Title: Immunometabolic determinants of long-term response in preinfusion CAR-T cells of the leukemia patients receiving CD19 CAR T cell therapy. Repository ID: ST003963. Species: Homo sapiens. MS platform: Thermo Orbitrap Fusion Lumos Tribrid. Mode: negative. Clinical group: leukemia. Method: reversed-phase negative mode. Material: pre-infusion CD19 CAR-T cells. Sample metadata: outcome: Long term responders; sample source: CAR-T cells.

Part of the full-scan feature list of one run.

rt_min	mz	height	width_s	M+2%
2.01	463.9959	6.3e4	7	-
2.01	284.9416	5.7e4	7	-
2.01	151.9639	5.7e4	7	-
2.02	247.9570	3.3e5	7	-
2.02	165.9877	3.2e5	7	-
2.02	435.0620	3.2e5	6	-
2.02	442.0144	3.1e5	6	-
2.02	316.9527	3.1e5	7	18
2.02	177.0349	2.6e5	6	-
2.02	345.9342	2.5e5	7	-
2.02	217.0272	2.3e5	7	-
2.02	285.9307	2.2e5	7	-
2.02	470.4654	2.0e5	3	-
2.02	692.9739	1.9e5	6	-
2.02	447.0178	1.9e5	6	32
2.02	662.0444	1.9e5	6	-
2.02	543.9351	1.7e5	7	15
2.02	263.0329	1.5e5	7	-
2.02	684.0263	1.5e5	6	-
2.02	292.0136	1.5e5	6	-
2.02	285.0149	1.5e5	7	-
2.02	151.0555	1.4e5	6	-
2.02	161.9929	1.3e5	7	-
2.02	714.9560	1.3e5	4	24
2.02	136.8921	1.2e5	11	-
2.02	189.9808	1.2e5	6	-
2.02	594.8982	1.2e5	4	-
2.02	159.9772	1.2e5	6	-
2.02	499.9294	1.0e5	6	38
2.02	563.9686	1.0e5	6	-
2.02	412.0737	9.5e4	6	-
2.02	541.9867	9.3e4	6	-
2.02	296.9705	8.9e4	7	-
2.02	202.8097	8.9e4	6	-
2.02	204.9741	8.9e4	10	-
2.02	201.3517	8.8e4	8	-
2.02	469.0000	8.7e4	6	-
2.02	513.0054	7.8e4	6	-
2.02	494.9259	7.0e4	6	-
2.02	481.9625	6.6e4	5	-
2.02	195.4197	6.2e4	3	-
2.02	419.9340	6.1e4	5	-
2.02	186.9861	6.0e4	6	-
2.02	426.0233	5.8e4	6	-
2.02	422.0015	5.8e4	4	-
2.02	408.9414	5.8e4	5	-
2.02	695.9815	5.5e4	6	-
2.02	337.9860	5.5e4	5	-
2.02	149.9927	5.4e4	9	-
2.02	464.9848	5.4e4	6	-
2.02	232.9704	5.4e4	7	-
2.02	596.8465	5.3e4	6	-
2.02	322.9253	5.3e4	6	-
2.02	435.0150	5.3e4	6	-
2.02	717.9639	5.0e4	3	-
2.02	706.0077	5.0e4	6	-
2.02	640.0624	4.8e4	3	-
2.03	202.0552	2.6e5	6	-
2.03	123.9467	2.4e5	13	-
2.03	202.0995	2.4e5	3	-
2.03	443.0034	2.3e5	6	-
2.03	201.6828	1.9e5	4	-
2.03	265.9675	1.8e5	7	-
2.03	144.9906	1.7e5	6	-
2.03	292.9563	1.4e5	10	-
2.03	400.0196	1.1e5	6	-
2.03	565.9168	1.1e5	6	-
2.03	187.9730	8.2e4	7	-
2.03	178.2920	8.0e4	5	-
2.03	532.8981	7.9e4	7	-
2.03	266.0342	6.0e4	6	-
2.03	338.9901	6.0e4	6	-
2.03	248.9648	6.0e4	8	-
2.03	631.1144	5.6e4	5	-
2.03	470.9675	5.5e4	6	-
2.03	736.9377	5.5e4	5	-
2.03	481.4567	5.3e4	6	-
2.03	488.9787	5.0e4	6	-
2.03	349.8975	5.0e4	12	-
2.04	111.0091	2.1e5	7	-
2.04	409.0549	2.0e5	6	-
2.04	289.9681	1.6e5	10	-
2.04	132.0386	1.4e5	6	-
2.04	461.9666	1.3e5	7	-
2.04	451.9852	7.0e4	5	-
2.04	133.0449	6.8e4	3	-
2.04	256.9726	5.5e4	8	-
2.04	207.9533	5.3e4	7	-
2.05	195.0374	3.5e5	7	-
2.07	112.0154	3.2e5	3	-
2.07	202.0377	1.4e5	6	-
2.07	315.0045	8.7e4	7	-
2.07	184.9552	8.3e4	7	-
2.07	201.0717	7.4e4	3	-
2.07	231.9625	4.9e4	4	-
2.08	202.1026	1.7e5	5	-
2.09	202.4740	1.9e5	4	-
2.09	201.6869	1.4e5	6	-
2.11	492.8961	7.5e4	7	-
2.11	199.9428	6.7e4	7	-
2.11	514.8775	5.0e4	4	-
2.11	115.9209	3.2e5	35	-
2.11	114.9343	2.4e5	3	-
2.11	438.8850	1.8e5	5	-
2.11	100.9337	1.5e5	30	-
2.11	350.9052	1.1e5	5	-
2.11	506.8721	9.6e4	5	-
2.11	153.8690	8.0e4	5	-
2.11	155.8661	6.2e4	6	-
2.11	279.9084	5.9e4	3	-
2.11	116.9326	5.2e4	7	-
2.11	245.9462	4.9e4	8	-
2.12	129.9366	1.3e5	3	-
2.12	127.8704	8.5e4	2	-
2.12	257.8195	8.2e4	4	-
2.12	255.8226	8.1e4	5	-
2.14	125.8734	2.0e5	3	-
2.14	219.8456	7.2e4	33	-
2.14	116.9328	4.8e4	14	-
2.16	202.0425	5.2e4	4	-
2.17	131.0352	9.9e4	84	-
2.21	112.9995	2.2e5	10	-
2.21	115.0038	5.7e4	6	-
2.22	173.9264	1.9e5	33	-
2.22	129.9365	1.5e5	7	-
2.22	127.0150	1.2e5	39	-
2.23	125.8734	3.4e5	9	-
2.23	209.8335	2.4e5	30	-
2.23	180.8999	9.3e4	32	-
2.24	261.8511	2.7e5	32	-
2.24	157.8633	2.2e5	31	-
2.24	160.8423	1.3e5	31	-
2.24	162.8393	1.2e5	32	-
2.24	119.9077	1.0e5	32	-
2.24	163.8977	1.0e5	33	-
2.24	342.8251	8.0e4	30	-
2.24	187.8738	6.2e4	30	-
2.24	378.7787	5.9e4	29	-
2.24	329.8386	5.6e4	30	-
2.24	209.9268	4.8e4	31	-
2.25	199.8063	3.4e5	31	-
2.25	159.8603	1.5e5	30	-
2.25	161.8501	8.6e4	30	-
2.25	251.8223	5.1e4	32	-
2.27	202.0549	1.2e5	7	-
2.29	202.0900	2.5e5	9	-
2.29	102.9489	6.9e4	33	-
2.29	112.9994	2.0e5	5	-
2.29	309.8567	9.1e4	31	-
2.29	136.9099	6.1e4	32	-
2.29	116.9326	5.5e4	13	-
2.32	125.8733	3.4e5	5	-
2.32	127.8704	2.2e5	30	-
2.32	114.9342	2.2e5	8	-
2.32	540.0539	1.5e5	5	-
2.32	229.8744	7.6e4	31	-
2.32	137.8992	6.8e4	31	-
2.32	662.1025	5.5e4	5	-
2.33	227.8945	2.3e5	30	-
2.33	135.9022	2.0e5	31	-
2.33	197.9034	1.9e5	30	-
2.33	241.8922	1.8e5	32	-
2.33	233.9309	1.8e5	32	-
2.33	129.9364	1.6e5	6	-
2.33	146.9236	9.0e4	34	-
2.33	219.8626	8.8e4	30	-
2.33	163.8471	8.3e4	30	-
2.33	179.9365	6.1e4	31	-
2.33	189.8707	5.6e4	31	-
2.33	223.9020	4.9e4	30	-
2.36	118.9270	1.3e5	15	-
2.39	196.0233	7.6e4	5	-
2.39	201.6857	6.3e4	5	-
2.39	227.9603	5.6e4	6	-
2.40	272.9578	9.6e4	6	-
2.40	202.0496	6.2e4	2	-
2.47	160.0617	6.0e4	6	-
2.48	307.8562	2.0e5	31	-
2.48	201.6822	6.8e4	5	-
2.48	158.9788	5.0e4	33	-
2.49	188.9133	5.2e4	34	-
2.50	420.8413	1.6e5	28	-
2.51	198.9375	1.4e5	34	-
2.51	375.8437	5.1e4	30	-
2.52	112.9993	2.2e5	24	-
2.52	285.9088	6.9e4	30	-
2.52	205.9352	6.7e4	32	-
2.52	199.9005	6.4e4	31	-
2.52	194.9248	4.8e4	33	-
2.53	125.8733	3.2e5	9	-
2.53	174.9563	2.1e5	33	-
2.53	239.9031	1.3e5	31	-
2.53	101.9412	7.5e4	32	-
2.53	252.9163	7.0e4	28	-
2.56	202.0519	5.2e4	12	-
2.60	202.4747	6.5e4	8	-
2.60	488.8286	5.6e4	29	-
2.61	202.0546	6.5e4	4	-
2.62	118.9271	9.6e4	8	-
2.63	129.9365	9.8e4	2	-
2.65	382.8946	9.0e4	4	-
2.65	211.0136	7.3e4	4	-
2.66	202.1023	7.0e4	6	-
2.66	257.8192	5.0e4	4	-
2.67	121.0382	1.1e5	3	-
2.68	593.0229	1.1e5	5	-
2.68	473.9795	6.8e4	6	-
2.68	201.9986	6.3e4	8	-
2.72	294.0125	2.2e5	5	-
2.72	471.9790	1.5e5	5	-
2.72	396.9404	6.6e4	5	-
2.72	403.0950	5.1e4	5	-
2.72	285.8801	3.3e5	7	14
2.72	287.0601	3.1e5	6	-
2.72	462.0237	2.9e5	6	-
2.72	291.8919	2.7e5	7	-
2.72	318.9976	2.7e5	6	42
2.72	189.0320	2.4e5	9	-
2.72	295.0015	2.2e5	3	-
2.72	331.9845	2.1e5	6	33
2.72	255.9382	2.0e5	10	-
2.72	260.9622	2.0e5	7	-
2.72	202.0605	1.9e5	13	-
2.72	119.0321	1.7e5	3	-
2.72	237.9720	1.7e5	8	-
2.72	210.9402	1.6e5	8	-
2.72	615.0049	1.6e5	5	-
2.72	241.9409	1.5e5	6	-
2.72	271.9328	1.4e5	7	-
2.72	264.0719	1.3e5	4	-
2.72	516.9764	1.2e5	5	-
2.72	301.0114	1.2e5	5	-
2.72	281.0431	1.1e5	6	-
2.72	202.0994	1.1e5	3	-
2.72	363.9954	1.1e5	7	-
2.72	353.9666	1.0e5	6	-
2.72	249.9034	1.0e5	7	-
2.72	241.0033	1.0e5	8	-
2.72	309.0422	1.0e5	6	-
2.72	201.6845	9.4e4	4	-
2.72	263.9715	8.7e4	9	-
2.72	228.9771	8.7e4	7	-
2.72	421.0681	7.5e4	5	-
2.72	206.0215	7.3e4	8	-
2.72	279.8907	7.2e4	7	-
2.72	179.0032	7.1e4	9	-
2.72	303.0253	6.9e4	6	-
2.72	415.9669	6.7e4	6	-
2.72	257.9351	6.7e4	10	-
2.72	539.9664	6.5e4	6	-
2.72	221.9699	6.3e4	5	-
2.72	298.0116	5.9e4	6	-
2.72	243.9139	5.9e4	7	-
2.72	202.4762	5.8e4	5	-
2.72	499.0637	5.8e4	5	-
2.72	409.1120	5.6e4	5	-
2.72	441.9382	5.5e4	7	-
2.72	281.0522	5.5e4	5	-
2.72	272.9407	5.3e4	6	-
2.72	261.9726	5.3e4	8	-
2.72	305.0235	5.2e4	5	-
2.72	218.9744	5.2e4	8	-
2.72	463.9204	5.1e4	6	-
2.72	204.9664	4.9e4	6	-
2.72	143.0264	4.8e4	8	-
2.73	202.0931	2.4e5	4	-
2.73	176.9795	1.6e5	8	-
2.73	202.0962	1.2e5	8	-
2.73	412.9354	1.2e5	7	-
2.73	204.9962	7.8e4	9	-
2.73	202.1025	6.1e4	4	-
2.73	315.9494	5.8e4	5	-
2.74	382.8948	9.6e4	5	-
2.75	118.0258	5.6e4	5	-
2.75	291.9828	5.3e4	4	-
2.76	211.0136	7.3e4	5	-
2.76	255.8222	5.0e4	6	-
2.79	129.9364	1.0e5	3	-
2.81	289.0679	3.2e5	5	-
2.81	112.9993	1.9e5	7	-
2.81	111.0201	1.1e5	18	-
2.81	118.9269	9.7e4	3	-
2.81	100.9337	8.1e4	13	-
2.81	306.0581	5.7e4	5	-
2.82	279.0390	1.6e5	5	37
2.82	311.0499	7.3e4	4	-
2.82	342.9874	6.1e4	4	-
2.83	387.9850	3.2e5	4	-
2.83	352.8539	2.8e5	28	-
2.83	115.9209	2.1e5	27	-
2.83	367.9273	1.9e5	5	60
2.83	377.9562	1.5e5	4	31
2.83	123.9466	1.2e5	23	-
2.83	122.0248	1.1e5	54	-
2.83	241.8922	9.0e4	67	-
2.83	403.9041	6.4e4	5	-
2.83	196.8954	5.3e4	70	-
2.84	202.0612	2.0e5	2	-
2.87	236.9292	8.2e4	67	-
2.87	163.8977	6.3e4	34	-
2.87	119.9077	5.6e4	50	-
2.89	112.9994	2.1e5	24	-
2.89	342.8251	4.8e4	24	-
2.90	127.0150	1.1e5	17	-
2.90	202.4745	6.9e4	11	-
2.90	309.8567	5.3e4	26	-
2.90	201.6816	5.2e4	10	-
2.94	125.8733	1.9e5	11	-
2.95	129.9365	1.1e5	10	-
2.95	146.9236	6.8e4	36	-
2.98	125.8734	2.2e5	3	-
2.98	307.8562	1.6e5	66	-
2.98	157.8633	1.6e5	24	-
2.98	227.8945	1.4e5	65	-
2.98	197.9034	1.4e5	27	-
2.98	261.8511	1.4e5	27	-
2.98	135.9022	1.4e5	66	-
2.98	209.8335	1.4e5	25	-
2.98	420.8414	1.2e5	25	-
2.98	239.9031	1.2e5	66	-
2.98	159.8603	9.8e4	22	-
2.98	180.8999	7.1e4	67	-
2.98	179.9365	5.9e4	64	-
2.98	158.9788	5.7e4	66	-
2.98	229.8745	5.5e4	65	-
2.98	101.9412	5.2e4	67	-
2.98	161.8501	4.9e4	25	-
2.98	488.8286	4.8e4	23	-
2.99	144.9236	1.5e5	60	-
2.99	129.9365	1.1e5	3	-
2.99	102.9489	7.1e4	67	-
3.01	100.9337	8.6e4	42	-
3.01	192.9293	8.0e4	63	-
3.01	219.8627	6.0e4	25	-
3.02	146.9388	3.5e5	68	-
3.02	217.8656	3.4e5	26	-
3.02	173.9264	1.4e5	40	-
3.02	233.9309	1.3e5	67	-
3.02	114.9342	1.2e5	8	-
3.02	129.0195	7.4e4	46	-
3.02	285.9088	5.8e4	66	-
3.03	252.9163	6.3e4	28	-
3.03	122.8943	5.3e4	25	-
3.04	195.8116	3.0e5	35	-
3.07	127.8704	1.4e5	24	-
3.07	129.9365	9.0e4	7	-
3.11	121.0446	1.9e5	14	-
3.11	111.0201	9.0e4	2	-
3.15	202.0541	7.1e4	3	-
3.18	129.9365	9.7e4	4	-
3.19	202.0899	2.8e5	6	-
3.19	124.0769	9.0e4	3	-
3.22	202.0994	1.3e5	3	-
3.22	373.1621	1.3e5	5	-
3.22	129.9366	1.0e5	2	-
3.22	201.6844	9.1e4	6	-
3.22	329.0047	7.2e4	6	-
3.22	398.9874	6.8e4	7	-
3.22	284.0544	6.5e4	7	-
3.22	325.9954	5.1e4	7	-
3.23	202.0900	3.2e5	4	-
3.23	142.0876	3.0e5	6	-
3.23	395.1439	3.0e5	5	-
3.23	346.9192	2.6e5	5	88
3.23	124.0770	1.9e5	5	-
3.23	115.9209	1.8e5	32	-
3.23	168.0669	1.6e5	6	-
3.23	244.0360	1.2e5	7	-
3.23	111.0202	1.0e5	11	-
3.23	275.9734	9.9e4	7	-
3.23	447.9276	9.5e4	7	-
3.23	462.0503	9.0e4	5	26
3.23	356.9248	8.6e4	6	-
3.23	118.9270	7.8e4	33	-
3.23	350.9133	7.4e4	5	-
3.23	315.0055	6.6e4	6	-
3.23	268.9999	6.5e4	6	-
3.23	219.8456	6.3e4	36	-
3.23	306.0364	6.2e4	7	-
3.23	202.1089	5.3e4	5	-
3.23	304.9769	5.2e4	5	-
3.23	494.0610	5.2e4	5	-
3.23	132.8680	5.1e4	70	-
3.23	294.0102	5.0e4	7	-
3.23	270.0299	5.0e4	7	-
3.23	114.0926	5.0e4	6	-
3.25	271.0550	7.5e4	6	-
3.26	380.9824	8.6e4	7	-
3.26	202.4730	7.9e4	3	-
3.26	202.0550	6.9e4	3	-
3.27	117.0194	9.7e4	25	-
3.33	111.0201	9.3e4	4	-
3.35	276.0177	7.2e4	5	-
3.41	111.0201	9.8e4	5	-
3.43	201.6834	6.6e4	10	-
3.44	125.8734	1.8e5	5	-
3.44	127.8704	1.2e5	38	-
3.45	121.0446	1.3e5	6	-
3.48	111.0201	9.2e4	3	-
3.49	125.8734	1.7e5	20	-
